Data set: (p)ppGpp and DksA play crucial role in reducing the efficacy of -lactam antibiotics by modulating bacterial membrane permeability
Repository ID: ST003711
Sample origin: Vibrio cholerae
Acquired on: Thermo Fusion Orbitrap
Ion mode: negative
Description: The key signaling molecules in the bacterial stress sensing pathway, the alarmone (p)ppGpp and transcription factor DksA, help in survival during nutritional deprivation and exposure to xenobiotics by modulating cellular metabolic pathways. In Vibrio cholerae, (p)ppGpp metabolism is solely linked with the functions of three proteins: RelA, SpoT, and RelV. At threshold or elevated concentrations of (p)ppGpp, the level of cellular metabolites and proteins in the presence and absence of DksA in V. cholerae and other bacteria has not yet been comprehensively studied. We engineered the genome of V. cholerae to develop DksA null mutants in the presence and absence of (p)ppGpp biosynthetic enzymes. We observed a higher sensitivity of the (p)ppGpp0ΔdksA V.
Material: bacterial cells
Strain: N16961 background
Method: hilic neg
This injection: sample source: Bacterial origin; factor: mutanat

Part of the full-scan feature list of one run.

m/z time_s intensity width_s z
147.030 93 8.3e3 14 -
201.802 93 8.1e3 16 -
169.877 93 7.3e3 14 -
107.050 93 6.6e3 9 -
199.134 93 6.3e3 16 -
135.921 93 6.2e3 9 -
671.466 93 4.6e3 18 -
257.819 95 2.3e4 9 -
98.967 95 2.3e4 16 -
134.943 95 1.4e4 25 -
106.041 95 1.4e4 21 -
316.723 95 1.0e4 11 -
794.368 95 9.8e3 9 -
888.270 95 9.3e3 11 -
910.291 95 9.0e3 11 -
760.410 95 9.0e3 21 -
167.877 95 8.3e3 14 -
318.720 95 7.6e3 11 -
408.627 95 7.5e3 9 -
91.030 95 6.9e3 33 -
914.286 95 6.4e3 7 -
152.851 95 6.1e3 12 -
154.849 95 6.1e3 14 -
960.205 95 5.8e3 11 -
248.973 95 5.6e3 25 -
118.969 95 5.1e3 12 -
182.046 95 4.4e3 9 -
136.863 95 4.3e3 9 -
78.919 97 5.0e4 16 -
80.917 97 4.7e4 25 -
132.946 97 4.0e4 28 -
810.343 97 3.9e4 11 1
258.764 97 3.5e4 12 -
836.358 97 3.1e4 14 1
256.767 97 2.4e4 12 -
332.697 97 2.3e4 16 -
260.762 97 2.2e4 9 -
255.822 97 2.1e4 9 -
201.040 97 2.1e4 27 -
334.694 97 1.9e4 12 -
